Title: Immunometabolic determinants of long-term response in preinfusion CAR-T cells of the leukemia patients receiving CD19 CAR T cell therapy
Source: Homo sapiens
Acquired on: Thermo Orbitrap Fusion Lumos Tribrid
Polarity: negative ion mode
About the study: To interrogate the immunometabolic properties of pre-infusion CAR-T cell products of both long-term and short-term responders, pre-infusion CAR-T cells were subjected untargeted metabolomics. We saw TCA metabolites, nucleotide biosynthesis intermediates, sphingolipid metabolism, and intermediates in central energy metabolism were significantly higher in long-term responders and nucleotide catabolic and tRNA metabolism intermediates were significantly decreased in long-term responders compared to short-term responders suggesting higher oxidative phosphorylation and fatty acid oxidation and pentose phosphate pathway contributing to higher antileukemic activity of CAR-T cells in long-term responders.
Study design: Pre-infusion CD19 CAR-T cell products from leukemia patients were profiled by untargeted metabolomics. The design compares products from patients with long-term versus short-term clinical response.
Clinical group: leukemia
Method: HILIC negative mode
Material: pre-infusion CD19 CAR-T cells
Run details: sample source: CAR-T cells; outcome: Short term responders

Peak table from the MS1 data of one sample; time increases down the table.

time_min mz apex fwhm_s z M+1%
1.05 341.9659 2.9e5 8 1 16
1.05 131.0714 7.5e4 18 - -
1.06 154.0986 1.5e5 10 - -
1.06 708.4470 3.9e4 3 - -
1.07 134.8946 2.7e5 2 - -
1.07 687.5447 5.2e4 4 - -
1.07 199.0364 4.9e4 13 - -
1.07 759.5671 4.2e4 5 - -
1.07 157.0619 3.3e4 14 - -
1.08 761.5823 2.3e5 5 1 37
1.08 268.9631 1.1e5 9 - -
1.08 348.9742 8.4e4 6 - -
1.08 733.5514 6.8e4 4 - -
1.08 228.9805 6.6e4 19 - -
1.08 123.0200 4.8e4 166 - -
1.08 139.0400 4.2e4 14 - -
1.08 271.9628 4.0e4 4 - -
1.08 163.0401 3.1e4 16 - -
1.09 93.0094 3.2e5 45 - -
1.09 432.9536 6.9e4 14 - -
1.09 153.8686 6.3e4 6 - -
1.09 155.8657 5.8e4 5 - -
1.09 259.9993 3.5e4 10 - -
1.10 92.9749 3.2e5 25 - -
1.10 142.9441 1.7e5 10 - -
1.10 94.9719 1.1e5 69 - -
1.10 242.9599 3.6e4 4 - -
1.12 100.0041 3.4e5 19 - -
1.12 111.0201 3.0e5 30 - -
1.12 200.8595 1.1e5 5 - -
1.12 244.9757 8.9e4 11 - -
1.13 239.0325 1.1e5 12 - -
1.13 82.0410 4.5e4 9 - -
1.13 288.9752 4.4e4 10 - -
1.13 213.9633 3.6e4 7 - -
1.14 136.8917 1.9e5 6 - -
1.14 582.3779 8.3e4 4 - -
1.14 212.9107 8.1e4 6 - -
1.14 509.2883 6.2e4 5 - -
1.14 230.8695 5.2e4 5 - -
1.14 187.0610 4.4e4 19 - -
1.14 243.0062 3.8e4 11 - -
1.14 201.8600 3.3e4 5 - -
1.14 94.9950 3.3e4 34 - -
1.14 162.0421 3.3e4 20 - -
1.15 131.9443 3.4e5 9 1 12
1.15 98.9392 2.1e5 9 - -
1.15 128.9497 1.6e5 9 - -
1.15 113.9263 9.1e4 10 - -
1.15 202.0466 7.6e4 3 - -
1.15 108.9963 7.5e4 9 - -
1.15 135.8947 6.4e4 6 - -
1.15 202.1085 6.3e4 5 - -
1.15 117.9191 5.6e4 8 - -
1.15 446.7481 3.2e4 5 - -
1.16 263.9496 2.2e5 12 1 12
1.16 109.9420 2.1e5 5 - -
1.16 289.0869 1.4e5 3 - -
1.16 174.9339 1.2e5 22 - -
1.16 96.9696 5.6e4 17 - -
1.16 172.0617 4.8e4 12 - -
1.16 224.0929 4.1e4 7 - -
1.16 126.0560 4.0e4 32 - -
1.17 102.9320 1.1e5 10 - -
1.17 201.6830 1.0e5 5 - -
1.17 197.0935 8.5e4 13 - -
1.17 257.9471 6.3e4 126 - -
1.17 120.0165 5.7e4 14 - -
1.17 398.1237 5.1e4 9 - -
1.17 432.2586 3.7e4 7 - -
1.17 78.9590 3.7e4 13 - -
1.17 268.1302 3.6e4 10 - -
1.17 156.9907 3.5e4 13 - -
1.17 310.1408 3.3e4 10 - -
1.17 198.9545 3.1e4 15 - -
1.17 215.1030 3.1e4 10 - -
1.18 156.9985 4.9e4 205 - -
1.18 88.0144 3.5e4 3 - -
1.18 74.0247 3.4e4 35 - -
1.18 295.0851 3.2e4 10 - -
1.18 137.0275 3.1e4 21 - -
1.19 76.9700 8.7e4 208 - -
1.19 425.1236 5.7e4 13 - -
1.19 144.0666 5.4e4 13 - -
1.19 186.9735 5.4e4 7 - -
1.19 314.9282 4.3e4 12 - -
1.19 270.9768 4.1e4 7 - -
1.20 169.0174 1.5e5 10 - -
1.20 287.9790 1.2e5 10 - -
1.20 221.0306 1.0e5 25 - -
1.20 138.9408 7.8e4 21 - -
1.20 246.9401 7.0e4 7 - -
1.20 197.0611 6.2e4 3 - -
1.20 156.0013 7.7e4 148 - -
1.20 202.0482 7.1e4 8 - -
1.20 305.9867 3.7e4 7 - -
1.20 135.0312 3.0e4 21 - -
1.21 154.9474 1.7e5 25 - -
1.21 310.9020 9.8e4 21 - -
1.21 136.9912 9.2e4 22 - -
1.21 339.2000 4.5e4 9 - -
1.21 203.0012 4.4e4 7 - -
1.21 293.8909 3.5e4 22 - -
1.22 139.9381 2.8e5 10 - -
1.22 292.8913 1.7e5 22 - -
1.22 233.9242 1.6e5 20 - -
1.22 311.1686 1.4e5 180 1 20
1.22 99.0200 1.2e5 18 - -
1.22 234.9215 1.1e5 20 - -
1.22 257.9605 9.2e4 8 - -
1.22 141.9376 9.0e4 18 - -
1.22 280.9973 7.9e4 13 - -
1.22 316.9820 7.6e4 16 - -
1.22 173.9575 7.1e4 16 - -
1.22 297.1528 6.2e4 102 - -
1.22 80.9743 5.8e4 17 - -
1.22 334.9384 5.7e4 23 - -
1.22 265.1478 5.3e4 152 - -
1.22 152.9863 5.3e4 7 - -
1.22 174.9546 4.5e4 16 - -
1.22 248.0801 4.3e4 13 - -
1.22 197.9940 3.7e4 12 - -
1.22 204.9721 3.5e4 11 - -
1.22 294.8881 3.0e4 10 - -
1.23 116.9341 2.8e5 4 - -
1.23 84.9512 1.7e5 11 - -
1.23 258.9577 5.5e4 22 - -
1.23 88.0149 3.6e4 6 - -
1.24 100.0040 2.7e5 5 - -
1.24 292.9457 1.2e5 22 - -
1.26 112.9887 1.2e5 4 - -
1.28 113.9943 8.8e4 10 - -
1.28 85.0066 3.4e4 5 - -
1.28 116.9340 2.9e5 16 - -
1.28 124.9914 5.0e4 12 - -
1.28 135.9709 4.6e4 26 - -
1.31 207.0118 7.5e4 11 - -
1.32 158.9118 1.4e5 125 - -
1.32 160.9115 1.3e5 131 - -
1.32 98.9491 5.1e4 103 - -
1.32 272.8832 4.3e4 4 - -
1.32 195.9062 3.8e4 5 - -
1.32 235.9537 3.3e4 23 - -
1.33 118.9269 1.7e5 14 - -
1.34 88.0148 3.4e4 3 - -
1.34 178.2916 3.3e4 10 - -
1.35 112.9991 2.9e5 5 - -
1.35 202.1089 4.7e4 6 - -
1.36 199.0076 1.9e5 16 1 9
1.36 135.9501 6.2e4 32 - -
1.36 116.9253 4.0e4 38 - -
1.36 185.0278 3.8e4 21 - -
1.37 213.0555 2.9e5 3 1 15
1.37 100.0040 2.2e5 201 - -
1.37 113.9942 1.0e5 6 - -
1.37 88.0149 3.7e4 4 - -
1.39 139.9381 2.4e5 4 - -
1.39 112.9817 7.1e4 14 - -
1.40 153.9816 5.4e4 10 - -
1.41 116.0099 6.0e4 19 - -
1.43 127.0401 1.1e5 30 - -
1.43 202.4754 8.3e4 7 - -
1.43 83.0502 4.4e4 29 - -
1.43 202.1120 3.5e4 5 - -
1.43 371.0593 3.4e4 12 - -
1.43 88.9880 3.1e4 51 - -
1.44 115.0037 2.4e5 82 - -
1.44 112.9891 1.8e5 7 - -
1.44 114.9341 2.7e5 123 1 5
1.44 221.1546 2.6e5 4 1 14
1.44 88.0148 3.9e4 4 - -
1.45 118.9269 1.6e5 97 - -
1.45 201.6824 9.7e4 12 - -
1.45 161.0105 7.8e4 136 - -
1.45 220.1468 7.2e4 3 - -
1.45 356.1716 6.6e4 4 - -
1.45 118.9328 5.3e4 92 - -
1.45 302.0548 5.1e4 26 - -
1.45 248.0800 4.4e4 9 - -
1.45 89.8136 3.5e4 9 - -
1.46 216.8537 6.7e4 53 - -
1.46 227.1285 4.7e4 11 - -
1.47 115.0400 3.4e5 5 - -
1.47 201.9069 7.9e4 23 - -
1.47 86.0247 3.5e4 93 - -
1.49 201.3520 7.6e4 23 - -
1.49 202.8095 7.2e4 6 - -
1.49 288.0015 6.7e4 10 - -
1.49 131.0350 6.7e4 22 - -
1.50 113.9943 1.2e5 17 - -
1.51 162.9399 4.5e4 18 - -
1.52 115.0400 3.4e5 3 1 8
1.52 162.9138 4.8e4 28 - -
1.52 202.0328 3.7e4 4 - -
1.52 214.8795 3.1e4 12 - -
1.52 202.1292 3.1e4 7 - -
1.52 111.0200 2.2e5 16 - -
1.52 114.0197 1.6e5 316 - -
1.52 272.8831 4.4e4 5 - -
1.52 202.0374 4.1e4 15 - -
